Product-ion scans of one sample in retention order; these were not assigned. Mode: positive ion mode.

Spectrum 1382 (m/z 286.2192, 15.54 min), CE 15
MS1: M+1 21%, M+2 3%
#m/z|int
118.0338|13
119.0879|12
134.0968|14
136.9532|10
144.0832|13
156.0531|15
162.1009|10
171.0866|13
179.0002|10
180.9446|30
180.9619|18
181.9425|8
182.9212|8
192.1262|20
192.9809|20
193.0160|8
194.9780|15
208.0788|8
222.9358|23
224.9141|10
238.9317|9
238.9669|10
239.9268|9
241.2355|12
242.2327|23
252.9450|100
252.9548|14
253.9501|51
254.9442|30
254.9797|8
256.1878|10
268.9773|66
271.9540|22
272.2003|8
272.9562|15
286.2195|33

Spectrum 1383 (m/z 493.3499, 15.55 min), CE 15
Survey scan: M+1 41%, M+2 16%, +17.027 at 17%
#m/z|int
105.0688|15
135.0614|40
136.0622|20
136.0674|31
178.9637|26
179.1015|15
181.0145|51
183.0111|23
183.1356|15
191.0006|27
193.0139|31
194.9765|20
195.0117|17
196.1088|17
198.9562|19
207.0278|58
207.0347|100
208.0309|47
209.0100|38
209.0351|25
228.9396|18
248.0738|16
267.1261|20
270.3121|45
283.2621|22
288.0894|17
299.3484|16
407.3419|20
419.2924|15
420.4128|15
454.2743|21
462.9480|19
476.3401|16
478.2538|16
487.4001|16
493.3568|50

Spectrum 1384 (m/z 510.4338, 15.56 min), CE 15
#m/z|int
104.9823|19
120.9766|19
122.9751|5
122.9929|20
123.9921|5
133.0854|5
137.0417|5
138.9876|14
181.0133|100
181.1127|11
182.0159|18
197.0106|7
199.0239|23
200.0243|10
223.0605|16
241.0715|5
373.2580|4
375.2724|19
376.2735|7
391.2646|6
409.2751|6
451.3036|7
452.3083|5
453.3105|4
475.3351|28
476.3448|19
477.3392|4
483.3403|32
484.3485|7
493.3479|5
493.4009|9
493.4129|5
494.3530|5
494.4116|6
495.3768|14
496.3773|7

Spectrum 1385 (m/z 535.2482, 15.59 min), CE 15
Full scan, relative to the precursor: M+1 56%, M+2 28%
#m/z|int
104.9828|5
120.9775|9
135.0313|3
135.0615|4
138.9872|8
147.0651|4
176.9848|4
179.0008|76
180.0003|14
180.0061|5
180.9966|7
181.0127|22
182.0153|5
192.9791|13
194.9970|19
195.9955|5
199.0235|9
200.0236|4
210.9955|4
253.0161|57
254.0177|21
255.0094|4
255.0320|100
256.0308|16
257.0297|18
271.0259|13
272.0245|3
273.0415|5
274.0453|6
281.0519|10
297.0782|17
298.0822|6
475.3309|4
475.3464|3
517.3694|4
517.9336|4

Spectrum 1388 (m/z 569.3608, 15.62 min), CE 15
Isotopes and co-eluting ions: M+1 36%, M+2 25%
#m/z|int
134.8637|16
178.9635|28
178.9992|10
180.9660|16
180.9844|16
193.9807|10
194.9597|35
195.9590|16
196.9781|32
209.0100|9
209.1619|11
230.9818|11
256.2625|13
304.2350|13
307.2044|19
311.2925|12
318.1768|12
362.8555|9
376.3101|12
380.2470|16
421.4165|10
425.3132|9
425.3275|18
433.2267|9
439.3420|13
446.3720|11
472.3787|15
483.4225|12
531.9366|11
532.4244|11
533.9082|11
551.4416|15
551.4578|12
552.4440|15
553.2899|9
569.3597|100

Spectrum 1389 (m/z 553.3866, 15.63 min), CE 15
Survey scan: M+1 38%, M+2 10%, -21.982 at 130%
#m/z|int
133.0763|6
133.0868|6
165.0218|4
207.0307|7
207.0363|5
208.0317|4
223.0613|5
227.1989|4
266.9935|5
267.0351|4
268.0000|6
268.9793|4
270.0376|5
283.2576|5
283.2644|4
311.2940|6
313.1733|12
313.1827|39
322.9850|4
324.2445|6
340.1681|4
354.3364|4
355.0691|6
407.3144|5
411.3476|4
419.3339|5
420.2385|4
424.3560|8
440.8066|5
442.1661|6
496.4485|4
513.2057|4
514.9224|4
520.9058|4
537.3178|8
553.3853|100

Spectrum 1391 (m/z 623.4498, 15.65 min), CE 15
#m/z|int
137.0247|68
164.9866|32
173.0486|85
174.0489|50
207.0301|83
221.0816|78
225.0436|39
233.7846|33
235.0616|36
236.2042|48
249.1186|33
250.9710|34
267.0328|31
281.0475|67
281.0542|100
321.2427|31
341.0072|33
341.0208|43
355.0651|51
356.0723|34
400.3150|65
412.2743|39
440.5403|54
456.2847|36
456.3456|39
490.3721|64
492.3729|38
494.2968|36
505.1878|42
536.7149|38
607.3858|38
609.4501|52
609.9084|31
613.9586|41
615.4700|39
623.4552|31

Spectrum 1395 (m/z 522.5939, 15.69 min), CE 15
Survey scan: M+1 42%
#m/z|int
120.9756|2
122.9923|2
133.0863|1
134.9953|3
160.1133|1
172.8863|2
179.0006|2
181.0135|4
195.0313|4
196.9668|2
237.0738|2
237.0799|1
256.9427|2
263.1874|2
270.3136|7
282.2986|1
298.3443|3
324.7924|2
333.1628|2
333.7925|2
340.3980|2
369.2624|2
387.2708|2
389.2884|2
463.4648|1
465.3234|2
489.3319|2
489.3528|8
490.3530|2
494.3995|2
494.4166|2
503.3260|2
507.3634|4
507.4234|3
516.6562|2
522.5942|100

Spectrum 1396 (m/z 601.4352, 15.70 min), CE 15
#m/z|int
111.0831|34
135.0808|37
136.9607|26
193.0174|100
194.0148|31
194.9616|31
196.9714|28
209.0119|26
210.0084|38
211.1143|36
235.0201|30
252.2741|23
297.0327|42
312.9501|26
389.6901|23
399.2355|29
403.2493|25
417.1790|26
429.3598|24
441.7846|56
449.4711|28
467.2605|28
471.3127|35
527.4743|38
533.3535|23
537.3160|31
539.4105|26
545.3746|59
556.2594|27
564.4977|24
566.3781|28
585.3901|33
587.5284|28
594.6005|23
596.3604|36
601.4319|49

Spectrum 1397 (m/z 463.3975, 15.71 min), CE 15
#m/z|int
106.9627|37
121.1041|33
129.0693|27
133.0071|37
135.0305|40
136.0645|45
139.1023|29
147.0656|45
151.0216|26
181.0977|46
193.0463|68
193.0552|100
195.0148|50
195.0474|37
207.2096|31
209.1649|35
213.0356|45
221.0828|40
258.1914|29
279.2189|44
282.0864|32
287.0371|27
289.0107|45
324.9873|29
339.2111|30
350.1149|35
363.3703|35
373.2053|28
383.6943|27
389.2635|55
395.0398|50
400.3447|26
418.3004|31
440.3528|31
448.9325|35
463.3935|42

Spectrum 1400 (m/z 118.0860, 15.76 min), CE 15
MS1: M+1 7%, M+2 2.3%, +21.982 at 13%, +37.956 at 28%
#m/z|int
118.0854|100

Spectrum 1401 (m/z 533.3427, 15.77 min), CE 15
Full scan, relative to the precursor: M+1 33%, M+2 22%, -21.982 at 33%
#m/z|int
122.9938|21
136.9758|8
149.0370|8
149.0432|5
164.9835|6
179.0009|48
181.0140|8
192.9790|6
194.9964|10
195.9926|8
197.0098|5
210.9923|7
213.1268|8
223.0560|8
242.9148|5
253.0191|40
253.2197|6
254.0113|8
255.0324|67
268.2756|5
273.0478|6
274.0389|5
281.0506|11
281.2787|5
326.9644|6
341.0148|7
402.3289|6
409.7216|6
419.7824|7
422.7731|5
475.3416|15
477.3307|8
479.5556|6
482.9075|8
497.7903|5
533.3426|100

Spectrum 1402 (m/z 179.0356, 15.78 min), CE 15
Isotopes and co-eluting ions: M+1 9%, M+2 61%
#m/z|int
100.9558|55
103.9570|71
105.9549|17
109.9687|18
117.9178|32
119.0491|22
120.9806|50
121.9779|25
121.9869|29
122.9814|100
123.1049|10
125.0392|20
137.9899|15
153.0005|11
163.0300|16
165.0776|26
169.0454|12
171.1530|27
179.0394|19

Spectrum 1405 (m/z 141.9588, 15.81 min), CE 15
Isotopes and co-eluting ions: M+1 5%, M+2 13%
#m/z|int
100.0921|41
103.9262|52
103.9532|27
103.9571|38
104.1426|26
105.0216|57
106.0177|31
110.8951|72
122.9073|37
125.0952|43
125.9689|72
127.9649|26
128.0683|57
128.1059|74
129.0544|100
131.9181|43
136.0595|71
137.0221|28
137.0272|92
138.1402|31

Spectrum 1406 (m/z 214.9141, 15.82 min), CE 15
#m/z|int
107.0716|34
108.1243|14
111.9023|38
131.0832|40
133.0621|52
135.1042|100
136.0396|28
155.0691|17
170.0950|73
170.0993|29
171.0686|18
175.9907|79
188.0730|32
206.1582|15

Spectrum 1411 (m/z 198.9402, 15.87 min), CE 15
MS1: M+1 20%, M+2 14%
#m/z|int
100.1325|62
107.0687|38
107.0961|21
112.9220|65
115.0344|23
115.9787|34
116.9477|18
117.0971|28
117.9215|22
117.9602|100
118.0869|73
122.0945|34
126.1253|42
128.0617|32
135.1460|18
137.0784|52
138.9666|31
140.0482|18
142.0394|16
144.9415|35
147.0447|31
148.1967|28
150.9920|40
156.9048|28
161.0950|34
164.1161|25
166.8040|53
168.0438|31
169.1940|24
170.0935|26
170.1687|22
171.0850|22
182.0801|18
185.0979|31
194.7858|31
195.0600|18

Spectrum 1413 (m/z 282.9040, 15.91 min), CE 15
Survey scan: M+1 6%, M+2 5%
#m/z|int
106.0638|43
112.8978|43
116.0653|36
126.9363|41
127.9007|100
128.9310|55
129.8954|33
130.9297|83
133.0375|42
139.1125|58
140.9176|81
152.0332|45
154.0759|68
154.8988|65
156.8894|74
167.9914|55
170.9013|35
170.9090|38
172.8654|59
173.9062|33
181.0570|65
187.9172|65
188.9194|67
189.9210|38
196.9206|33
200.0154|62
200.9277|33
200.9382|57
201.8959|61
206.8983|33
214.0925|33
218.9456|51
224.9747|48
245.0806|84
264.1585|41
271.2060|38

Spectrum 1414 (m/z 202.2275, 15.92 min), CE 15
#m/z|int
100.9497|25
102.9452|73
102.9535|25
109.0707|58
114.9173|35
114.9596|24
115.9786|30
122.9661|100
134.9567|28
140.0504|85
141.0491|68
142.9486|30
144.9399|32
146.0643|88
149.0246|35
160.0621|38
161.1062|52
179.0657|60
181.0880|30
182.0436|70
185.0790|32
188.0681|62
190.1047|33

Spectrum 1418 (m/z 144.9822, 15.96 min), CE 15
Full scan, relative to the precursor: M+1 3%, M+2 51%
#m/z|int
102.0322|35
103.9530|29
103.9575|52
104.0078|100
105.0108|65
105.9547|74
106.0031|26
111.9863|26
112.0743|36
127.0317|37
131.0612|81

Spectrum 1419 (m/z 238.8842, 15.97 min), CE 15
#m/z|int
107.0396|20
108.9828|19
109.0638|13
110.0223|15
112.9215|24
124.9389|32
124.9499|14
124.9584|62
132.1747|17
132.9567|23
134.0854|28
134.9628|24
138.0164|42
140.9007|29
140.9177|27
141.9027|13
158.0636|20
160.9898|26
163.9314|16
164.9794|24
170.0714|17
171.0905|13
180.0099|17
182.0058|88
182.8526|15
183.9685|19
189.0652|21
195.0731|55
196.1365|100
196.9351|15
197.0885|15
197.1650|25
198.9403|14
199.9442|34
207.0558|22
217.0225|13

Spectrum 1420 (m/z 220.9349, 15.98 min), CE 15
#m/z|int
100.9300|7
108.0819|16
119.0730|12
119.9786|9
120.9517|16
122.9477|100
134.9098|17
136.9669|16
137.9629|9
138.0589|6
138.9627|25
138.9890|15
139.9283|15
140.9599|72
140.9722|9
141.9182|6
141.9574|7
143.0734|12
149.0030|9
150.1089|12
162.9106|11
182.0054|9
182.0890|6
183.0236|16
191.0007|12
192.0684|14
192.2200|14
193.9236|8
203.0818|12
204.9689|8

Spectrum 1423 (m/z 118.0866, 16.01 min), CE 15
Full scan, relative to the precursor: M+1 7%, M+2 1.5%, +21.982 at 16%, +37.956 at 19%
#m/z|int
100.0869|96
103.0769|32
104.1381|45
115.8782|100
118.0846|93

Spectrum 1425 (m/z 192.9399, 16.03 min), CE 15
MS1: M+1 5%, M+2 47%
#m/z|int
107.0496|68
107.0963|17
107.9599|16
109.9604|70
110.0103|73
111.9852|25
112.9535|56
113.9509|31
113.9588|21
113.9640|100
114.9432|20
114.9475|57
118.0333|26
119.0623|19
120.0670|20
122.9594|45
129.8275|20
131.9757|20
132.9041|36
132.9603|52
133.1029|27
134.8611|19
134.9471|16
134.9955|36
135.0425|39
135.0461|10
137.0860|18
150.9570|18
152.9049|26
155.9727|33
162.1037|18
174.0776|15
175.0581|27
191.0885|14

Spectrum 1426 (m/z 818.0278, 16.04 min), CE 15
#m/z|int
122.0709|37
160.0731|37
168.0774|60
204.1147|37
271.1021|36
297.1962|38
356.1956|63
462.8039|28
465.9501|37
496.0493|43
509.9431|25
552.5684|29
583.2750|28
583.7851|39
611.6312|29
623.9885|29
638.5189|26
663.3373|33
677.2627|100
686.3089|28
697.2778|39
705.9665|43
714.6118|43
718.7531|28
722.2427|31
722.9398|80
736.2838|31
756.5881|37
782.2224|47
787.2305|52
787.6430|27
794.5107|34
796.1198|52
802.6151|40
807.6629|84
811.4244|60

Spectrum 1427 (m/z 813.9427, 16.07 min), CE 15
#m/z|int
120.8756|44
159.0935|38
185.1049|40
187.1508|35
226.1312|44
234.1212|35
251.1130|61
263.0262|34
331.1466|35
340.8360|33
344.1587|39
352.1314|36
360.6566|83
386.8929|42
425.2691|35
462.1055|39
477.1620|34
543.1757|35
565.0224|37
568.6031|57
588.1060|50
604.7188|81
608.3119|34
673.0797|37
675.2206|60
683.7905|55
697.2906|58
703.8436|36
726.1227|50
741.7579|42
745.3963|56
751.9748|42
759.4357|87
776.6481|38
796.6771|56
805.8313|100

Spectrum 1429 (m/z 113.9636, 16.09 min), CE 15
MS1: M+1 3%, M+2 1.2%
#m/z|int
100.9597|26
102.0343|100
103.0959|92
108.8702|32
108.8784|33

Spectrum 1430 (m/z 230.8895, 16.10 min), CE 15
#m/z|int
100.9488|53
102.9405|14
104.9213|80
104.9549|12
105.9624|20
107.0830|13
112.8972|28
120.0800|12
126.9796|20
128.9425|83
130.9219|20
130.9657|13
132.9062|36
134.8945|14
134.9134|16
140.9166|19
144.8675|18
145.0308|50
148.9724|14
150.9096|15
150.9132|17
152.9048|17
163.0604|13
170.0969|17
172.9327|100
173.9293|13
174.1225|22
176.0891|21
186.0379|14
189.0120|14
189.1086|32
190.0079|18
193.0508|66
193.0691|32
220.2467|29
222.7627|40

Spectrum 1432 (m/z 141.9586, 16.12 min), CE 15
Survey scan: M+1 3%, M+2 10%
#m/z|int
100.9312|17
103.9542|32
103.9812|23
104.0102|100
104.9794|8

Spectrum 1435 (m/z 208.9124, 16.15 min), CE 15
#m/z|int
100.0257|18
104.0665|18
104.9562|9
105.0329|14
108.9699|10
118.0883|8
120.9571|16
122.9517|9
122.9629|13
124.9583|14
124.9641|15
128.9823|9
129.8886|24
130.9604|20
133.1043|9
138.9629|14
139.1289|60
140.0497|11
140.9611|34
146.1753|11
150.9552|26
152.9779|10
158.9721|36
159.9275|27
164.8647|24
166.0384|39
166.9607|12
168.9586|15
169.1461|13
178.0931|10
182.8138|9
183.2072|100
188.0213|13
188.0279|74
188.0888|14
194.0636|12

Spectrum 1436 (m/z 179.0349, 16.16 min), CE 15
#m/z|int
100.9326|29
103.9559|26
120.9540|42
120.9841|82
121.9615|17
122.9801|100
123.0260|20
130.0643|37
133.9241|22
136.0215|44
136.1006|68
138.9937|23
139.9243|16
140.0528|22
140.9604|28
154.0646|17

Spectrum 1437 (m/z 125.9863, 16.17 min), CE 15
#m/z|int
103.3988|100

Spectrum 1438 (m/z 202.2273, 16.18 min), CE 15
#m/z|int
100.9477|26
113.9648|34
121.0830|53
122.9427|68
122.9823|38
138.9925|34
145.9126|49
146.9367|100
148.0842|60
156.0331|92
161.9793|79
165.9111|28
172.0164|68

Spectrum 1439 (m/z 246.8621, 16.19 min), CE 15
#m/z|int
100.9271|23
101.9279|7
108.0631|8
111.8892|8
116.9444|11
116.9858|8
118.9435|21
120.9910|11
128.9123|16
129.0664|9
132.9038|13
132.9153|15
138.9630|8
143.9184|9
144.9131|32
144.9166|100
147.9006|7
152.9234|7
158.0085|10
160.9113|25
164.9466|18
165.9072|7
167.9178|10
168.9205|10
172.8645|8
177.9560|14
178.9227|24
186.9118|10
186.9506|8
188.9044|95
189.9116|10
192.9816|13
206.9144|9
208.9076|31
208.9150|21
224.9648|8

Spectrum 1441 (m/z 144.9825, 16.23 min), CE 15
#m/z|int
103.9560|88
104.0078|100
105.0153|10
105.9505|8
105.9565|24
106.0064|10
120.0576|9
122.0197|12
123.9629|17

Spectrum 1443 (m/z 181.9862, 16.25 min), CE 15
#m/z|int
100.9560|22
108.0831|21
117.0406|26
118.9392|32
122.9531|100
122.9612|47
122.9787|38
138.0165|45
138.9103|35
141.9224|24
143.9240|33
146.9163|60
153.0561|22
165.0695|36

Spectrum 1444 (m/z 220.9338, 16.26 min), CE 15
#m/z|int
118.9176|6
120.9502|7
120.9549|39
121.1170|5
121.9524|21
122.9484|100
122.9685|6
122.9956|11
124.9446|8
132.0836|6
134.9530|14
134.9602|9
136.0184|6
137.9682|8
138.9661|50
140.9571|44
140.9617|64
149.9108|8
154.0094|7
156.9743|8
156.9800|8
158.9737|38
160.9147|5
180.0138|7
180.9717|8
181.9875|16
182.9112|21
183.0064|8
183.0179|10
185.9300|6
191.0037|6
194.0666|12
207.0303|10
207.0777|7
210.9957|8
217.0916|9

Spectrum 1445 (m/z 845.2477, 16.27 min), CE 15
#m/z|int
119.0710|48
130.0506|51
208.1040|35
212.1044|30
341.2062|54
403.8067|38
408.9825|59
441.1729|39
452.3759|49
466.7120|64
484.9365|46
493.7899|32
499.1390|42
500.4022|52
531.2605|33
565.7646|38
573.3482|41
590.2189|30
621.8585|100
645.1912|35
646.8217|49
675.3213|81
679.3844|83
698.4591|36
703.7775|41
722.0189|32
723.5965|42
747.5226|44
778.5403|58
784.6376|39
800.9644|41
806.5106|33
808.0217|58
817.4337|86
828.4105|33
838.6770|36

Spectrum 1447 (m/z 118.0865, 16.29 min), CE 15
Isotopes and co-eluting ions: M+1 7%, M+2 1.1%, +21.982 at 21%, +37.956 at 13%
#m/z|int
105.8849|32
113.9504|5
115.9500|9
118.0851|100

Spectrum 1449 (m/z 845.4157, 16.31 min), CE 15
#m/z|int
108.0818|24
157.1143|17
183.1111|17
194.2153|100
195.8814|57
207.1137|25
211.1606|20
214.7493|57
246.1256|22
324.1447|17
354.1840|22
359.9868|44
407.2073|20
427.1523|25
467.7138|25
473.0604|18
509.2886|24
539.2810|18
570.9341|22
594.5899|73
596.3287|23
604.8876|22
643.8040|17
700.9412|29
705.2508|21
720.4929|17
737.6636|40
737.7916|19
749.7987|20
796.4060|17
803.0793|35
817.8398|38
827.9779|31
830.1986|19
834.2787|46
835.8514|22

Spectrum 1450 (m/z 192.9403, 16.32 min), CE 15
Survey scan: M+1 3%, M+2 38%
#m/z|int
106.9536|14
106.9665|21
107.0507|100
108.0532|45
111.9710|12
112.9227|7
113.9402|24
113.9614|37
113.9669|34
114.9440|10
123.0457|16
131.9216|14
132.9178|15
134.8941|13
134.9606|15
134.9923|19
135.0414|14
135.0465|8
136.9325|8
149.0377|12
150.9282|24
151.0972|8
152.0520|15
160.0344|11
180.0468|17

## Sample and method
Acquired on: Waters SYNAPT G2-S
